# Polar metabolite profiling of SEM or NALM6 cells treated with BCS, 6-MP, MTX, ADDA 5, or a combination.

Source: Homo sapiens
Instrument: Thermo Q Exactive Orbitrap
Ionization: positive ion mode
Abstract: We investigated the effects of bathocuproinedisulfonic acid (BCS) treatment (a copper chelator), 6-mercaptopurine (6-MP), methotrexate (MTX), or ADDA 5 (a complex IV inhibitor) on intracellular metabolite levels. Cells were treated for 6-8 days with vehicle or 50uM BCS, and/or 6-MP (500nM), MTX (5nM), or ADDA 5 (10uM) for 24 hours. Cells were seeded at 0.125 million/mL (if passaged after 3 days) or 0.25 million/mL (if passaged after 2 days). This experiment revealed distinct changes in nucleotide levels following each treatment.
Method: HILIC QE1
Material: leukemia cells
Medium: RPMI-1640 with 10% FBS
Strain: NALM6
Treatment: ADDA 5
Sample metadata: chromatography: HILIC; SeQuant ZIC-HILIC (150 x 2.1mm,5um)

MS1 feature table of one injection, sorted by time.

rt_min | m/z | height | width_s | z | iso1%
15.33 | 462.361 | 4.3e4 | 100 | - | -
15.33 | 117.138 | 3.7e4 | 41 | - | -
15.36 | 119.085 | 2.3e5 | 13 | - | -
15.36 | 456.231 | 6.4e4 | 106 | - | -
15.36 | 178.071 | 6.3e4 | 70 | - | -
15.36 | 121.028 | 4.5e4 | 93 | - | -
15.36 | 239.027 | 4.4e4 | 60 | - | -
15.36 | 208.045 | 4.0e4 | 44 | - | -
15.36 | 166.086 | 3.5e4 | 20 | - | -
15.36 | 288.228 | 3.5e4 | 10 | - | -
15.36 | 193.133 | 3.4e4 | 24 | - | -
15.36 | 165.073 | 3.3e4 | 11 | - | -
15.36 | 372.237 | 3.2e4 | 31 | - | -
15.38 | 412.389 | 8.9e4 | 118 | - | -
15.38 | 305.141 | 6.1e4 | 75 | - | -
15.38 | 295.211 | 3.4e4 | 49 | - | -
15.41 | 142.948 | 4.5e4 | 83 | - | -
15.41 | 118.082 | 4.2e4 | 64 | - | -
15.41 | 118.050 | 3.9e4 | 41 | - | -
15.41 | 363.010 | 3.3e4 | 15 | - | -
15.41 | 384.159 | 3.1e4 | 16 | - | -
15.44 | 117.113 | 6.9e4 | 52 | - | -
15.44 | 118.090 | 4.5e4 | 36 | - | -
15.44 | 158.986 | 3.9e4 | 77 | - | -
15.46 | 749.993 | 1.5e5 | 26 | 1 | 34
15.46 | 830.969 | 4.4e4 | 24 | - | -
15.46 | 209.153 | 4.0e4 | 50 | - | -
15.46 | 206.055 | 3.7e4 | 20 | - | -
15.46 | 109.101 | 3.3e4 | 18 | - | -
15.46 | 172.169 | 3.2e4 | 24 | - | -
15.49 | 367.093 | 5.8e4 | 100 | - | -
15.49 | 118.122 | 4.3e4 | 36 | - | -
15.49 | 473.264 | 3.9e4 | 7 | - | -
15.49 | 397.202 | 3.8e4 | 62 | - | -
15.49 | 151.021 | 3.7e4 | 49 | - | -
15.49 | 168.029 | 3.5e4 | 34 | - | -
15.49 | 222.112 | 3.2e4 | 13 | - | -
15.49 | 167.106 | 3.0e4 | 16 | - | -
15.52 | 168.102 | 3.3e4 | 44 | - | -
15.55 | 169.060 | 5.0e4 | 204 | - | -
15.55 | 242.065 | 3.1e4 | 8 | - | -
15.60 | 508.002 | 4.6e4 | 72 | - | -
15.63 | 177.127 | 3.5e4 | 15 | - | -
15.63 | 104.107 | 3.4e4 | 33 | - | -
15.63 | 314.196 | 3.0e4 | 41 | - | -
15.65 | 152.107 | 4.3e4 | 68 | - | -
15.65 | 288.195 | 3.9e4 | 18 | - | -
15.65 | 255.100 | 3.8e4 | 21 | - | -
15.65 | 140.959 | 3.8e4 | 29 | - | -
15.65 | 322.910 | 3.7e4 | 33 | - | -
15.65 | 213.123 | 3.3e4 | 18 | - | -
15.65 | 238.180 | 3.3e4 | 11 | - | -
15.65 | 272.185 | 3.1e4 | 16 | - | -
15.65 | 471.269 | 3.0e4 | 20 | - | -
15.68 | 207.097 | 2.3e5 | 47 | - | -
15.68 | 189.087 | 1.0e5 | 46 | - | -
15.68 | 176.082 | 4.0e4 | 31 | - | -
15.68 | 186.112 | 3.5e4 | 10 | - | -
15.71 | 125.038 | 3.8e4 | 16 | - | -
15.71 | 201.123 | 3.7e4 | 29 | - | -
15.71 | 140.070 | 3.3e4 | 25 | - | -
15.76 | 805.951 | 4.6e4 | 23 | - | -
15.76 | 118.090 | 4.3e4 | 21 | - | -
15.76 | 621.193 | 3.4e4 | 16 | - | -
15.76 | 216.011 | 3.4e4 | 33 | - | -
15.79 | 800.996 | 2.3e5 | 28 | - | -
15.79 | 825.935 | 5.9e4 | 34 | - | -
15.79 | 244.088 | 5.2e4 | 165 | - | -
15.79 | 416.264 | 3.6e4 | 23 | - | -
15.79 | 273.167 | 3.3e4 | 39 | - | -
15.79 | 322.031 | 2.9e4 | 10 | - | -
15.84 | 209.164 | 2.8e4 | 10 | - | -
15.87 | 803.953 | 1.8e5 | 33 | 1 | 38
15.87 | 128.107 | 3.7e4 | 36 | - | -
15.87 | 130.159 | 3.7e4 | 28 | - | -
15.87 | 97.076 | 3.4e4 | 11 | - | -
15.87 | 88.777 | 3.0e4 | 13 | - | -
15.90 | 132.065 | 4.5e4 | 21 | - | -
15.90 | 211.071 | 4.4e4 | 134 | - | -
15.93 | 167.034 | 4.1e4 | 69 | - | -
15.95 | 801.998 | 7.9e4 | 31 | - | -
15.95 | 113.034 | 3.4e4 | 41 | - | -
15.98 | 213.123 | 2.9e4 | 13 | - | -
16.01 | 329.113 | 4.4e4 | 54 | - | -
16.01 | 118.090 | 4.0e4 | 18 | - | -
16.01 | 182.009 | 3.4e4 | 21 | - | -
16.01 | 364.023 | 3.4e4 | 20 | - | -
16.01 | 169.086 | 3.3e4 | 36 | - | -
16.01 | 124.112 | 3.0e4 | 16 | - | -
16.04 | 354.336 | 4.2e4 | 65 | - | -
16.04 | 168.946 | 4.2e4 | 21 | - | -
16.04 | 294.227 | 3.1e4 | 15 | - | -
16.06 | 537.191 | 5.9e4 | 145 | - | -
16.06 | 174.997 | 4.2e4 | 60 | - | -
16.06 | 338.034 | 3.3e4 | 33 | - | -
16.09 | 130.086 | 4.8e4 | 106 | - | -
16.09 | 396.162 | 4.1e4 | 38 | - | -
16.12 | 168.138 | 4.1e4 | 52 | - | -
16.14 | 226.159 | 4.6e4 | 8 | - | -
16.14 | 173.117 | 3.6e4 | 11 | - | -
16.23 | 143.081 | 5.1e4 | 98 | - | -
16.25 | 451.010 | 7.4e4 | 23 | - | -
16.25 | 307.267 | 4.8e4 | 77 | - | -
16.25 | 416.263 | 4.0e4 | 15 | - | -
16.25 | 548.228 | 3.9e4 | 21 | - | -
16.28 | 374.362 | 4.4e4 | 127 | - | -
16.28 | 211.071 | 3.9e4 | 8 | - | -
16.28 | 96.044 | 3.8e4 | 46 | - | -
16.28 | 261.121 | 3.6e4 | 28 | - | -
16.31 | 219.097 | 4.1e4 | 31 | - | -
16.34 | 196.169 | 4.1e4 | 33 | - | -
16.34 | 179.045 | 3.7e4 | 56 | - | -
16.36 | 237.108 | 6.2e4 | 67 | - | -
16.36 | 712.075 | 4.6e4 | 18 | - | -
16.36 | 187.144 | 3.7e4 | 20 | - | -
16.39 | 244.932 | 4.9e4 | 70 | - | -
16.39 | 163.075 | 4.4e4 | 69 | - | -
16.39 | 137.096 | 3.8e4 | 34 | - | -
16.39 | 205.060 | 3.7e4 | 33 | - | -
16.39 | 160.133 | 3.7e4 | 34 | - | -
16.39 | 135.055 | 3.5e4 | 29 | - | -
16.42 | 180.102 | 4.6e4 | 103 | - | -
16.42 | 208.169 | 4.3e4 | 59 | - | -
16.42 | 273.167 | 3.7e4 | 16 | - | -
16.42 | 115.086 | 3.5e4 | 31 | - | -
16.42 | 192.076 | 3.5e4 | 49 | - | -
16.42 | 123.117 | 3.4e4 | 46 | - | -
16.42 | 398.178 | 3.2e4 | 7 | - | -
16.44 | 169.133 | 4.3e4 | 78 | - | -
16.44 | 155.118 | 4.3e4 | 54 | - | -
16.44 | 174.997 | 4.2e4 | 16 | - | -
16.44 | 364.022 | 4.1e4 | 11 | - | -
16.44 | 210.185 | 3.8e4 | 18 | - | -
16.44 | 468.241 | 3.6e4 | 11 | - | -
16.44 | 158.986 | 3.0e4 | 15 | - | -
16.47 | 119.081 | 4.9e4 | 52 | - | -
16.47 | 621.317 | 4.6e4 | 33 | - | -
16.47 | 227.073 | 4.6e4 | 20 | - | -
16.47 | 256.983 | 4.2e4 | 44 | - | -
16.50 | 176.081 | 3.8e4 | 23 | - | -
16.50 | 507.259 | 3.6e4 | 26 | - | -
16.53 | 119.085 | 2.9e5 | 70 | - | -
16.53 | 447.937 | 7.0e4 | 20 | - | -
16.53 | 185.026 | 5.1e4 | 15 | - | -
16.53 | 415.389 | 4.6e4 | 51 | - | -
16.53 | 118.082 | 4.3e4 | 59 | - | -
16.53 | 160.071 | 3.3e4 | 15 | - | -
16.55 | 421.000 | 3.1e5 | 20 | 1 | 14
16.55 | 185.184 | 4.0e4 | 56 | - | -
16.55 | 76.059 | 3.6e4 | 15 | - | -
16.55 | 168.069 | 3.5e4 | 21 | - | -
16.58 | 118.090 | 4.3e4 | 38 | - | -
16.58 | 227.127 | 3.7e4 | 16 | - | -
16.58 | 228.159 | 3.0e4 | 11 | - | -
16.64 | 621.443 | 5.7e4 | 11 | - | -
16.66 | 201.123 | 4.1e4 | 11 | - | -
16.66 | 438.840 | 3.6e4 | 21 | - | -
16.69 | 425.955 | 9.6e4 | 20 | - | -
16.69 | 227.211 | 4.6e4 | 57 | - | -
16.69 | 398.178 | 4.0e4 | 13 | - | -
16.69 | 168.029 | 3.8e4 | 13 | - | -
16.69 | 314.196 | 3.7e4 | 8 | - | -
16.69 | 197.092 | 3.6e4 | 13 | - | -
16.69 | 335.944 | 3.3e4 | 16 | - | -
16.72 | 184.060 | 5.3e4 | 199 | - | -
16.72 | 213.123 | 4.5e4 | 46 | - | -
16.72 | 190.034 | 4.4e4 | 38 | - | -
16.72 | 140.959 | 3.8e4 | 47 | - | -
16.72 | 170.044 | 3.8e4 | 43 | - | -
16.72 | 188.091 | 3.5e4 | 15 | - | -
16.72 | 118.122 | 3.0e4 | 10 | - | -
16.74 | 151.050 | 4.4e4 | 16 | - | -
16.74 | 396.162 | 4.3e4 | 33 | - | -
16.74 | 272.185 | 4.3e4 | 56 | - | -
16.74 | 428.275 | 3.9e4 | 51 | - | -
16.74 | 118.050 | 3.4e4 | 23 | - | -
16.77 | 176.103 | 2.1e5 | 43 | - | -
16.77 | 145.060 | 1.4e5 | 52 | - | -
16.77 | 416.263 | 4.1e4 | 25 | - | -
16.77 | 192.076 | 3.7e4 | 7 | - | -
16.80 | 130.159 | 3.4e4 | 10 | - | -
16.80 | 240.195 | 3.3e4 | 18 | - | -
16.83 | 215.139 | 4.1e4 | 103 | - | -
16.85 | 164.074 | 1.4e5 | 33 | - | -
16.88 | 172.060 | 4.1e4 | 15 | - | -
16.88 | 187.180 | 3.5e4 | 25 | - | -
16.88 | 121.101 | 3.4e4 | 16 | - | -
16.91 | 177.087 | 2.6e5 | 38 | - | -
16.91 | 355.154 | 3.9e4 | 34 | - | -
16.91 | 126.066 | 3.7e4 | 18 | - | -
16.91 | 112.087 | 3.6e4 | 49 | - | -
16.91 | 311.113 | 3.5e4 | 7 | - | -
16.91 | 354.336 | 3.1e4 | 15 | - | -
16.91 | 116.045 | 2.9e4 | 8 | - | -
16.93 | 123.117 | 4.0e4 | 33 | - | -
16.93 | 204.065 | 3.7e4 | 21 | - | -
16.93 | 261.120 | 3.5e4 | 11 | - | -
16.93 | 238.143 | 2.9e4 | 10 | - | -
16.96 | 118.090 | 4.3e4 | 10 | - | -
16.96 | 72.044 | 4.0e4 | 122 | - | -
16.99 | 124.112 | 3.9e4 | 21 | - | -
16.99 | 167.034 | 3.7e4 | 28 | - | -
16.99 | 195.138 | 3.6e4 | 11 | - | -
16.99 | 240.159 | 3.6e4 | 16 | - | -
16.99 | 199.169 | 3.3e4 | 26 | - | -
16.99 | 252.144 | 3.2e4 | 21 | - | -
17.04 | 621.569 | 4.1e4 | 13 | - | -
17.04 | 298.994 | 3.5e4 | 13 | - | -
17.07 | 164.103 | 4.1e4 | 16 | - | -
17.07 | 232.092 | 4.0e4 | 16 | - | -
17.07 | 226.159 | 3.7e4 | 20 | - | -
17.07 | 537.191 | 3.4e4 | 18 | - | -
17.07 | 140.070 | 3.3e4 | 15 | - | -
17.10 | 188.091 | 3.8e4 | 29 | - | -
17.10 | 201.123 | 3.1e4 | 8 | - | -
17.15 | 185.026 | 4.2e4 | 29 | - | -
17.18 | 211.071 | 4.6e4 | 56 | - | -
17.18 | 135.055 | 4.6e4 | 13 | - | -
17.18 | 311.944 | 4.4e4 | 21 | - | -
17.18 | 377.984 | 4.1e4 | 26 | - | -
17.18 | 262.143 | 3.4e4 | 18 | - | -
17.21 | 158.986 | 4.9e4 | 34 | - | -
17.21 | 215.139 | 3.7e4 | 15 | - | -
17.21 | 217.191 | 3.4e4 | 44 | - | -
17.21 | 148.097 | 3.3e4 | 18 | - | -
17.23 | 116.045 | 3.1e4 | 15 | - | -
17.26 | 221.055 | 3.7e4 | 41 | - | -
17.29 | 621.318 | 5.3e4 | 20 | - | -
17.29 | 118.050 | 3.6e4 | 11 | - | -
17.32 | 232.092 | 3.6e4 | 10 | - | -
17.32 | 153.000 | 3.0e4 | 29 | - | -
17.34 | 335.944 | 3.6e4 | 8 | - | -
17.34 | 261.121 | 3.3e4 | 8 | - | -
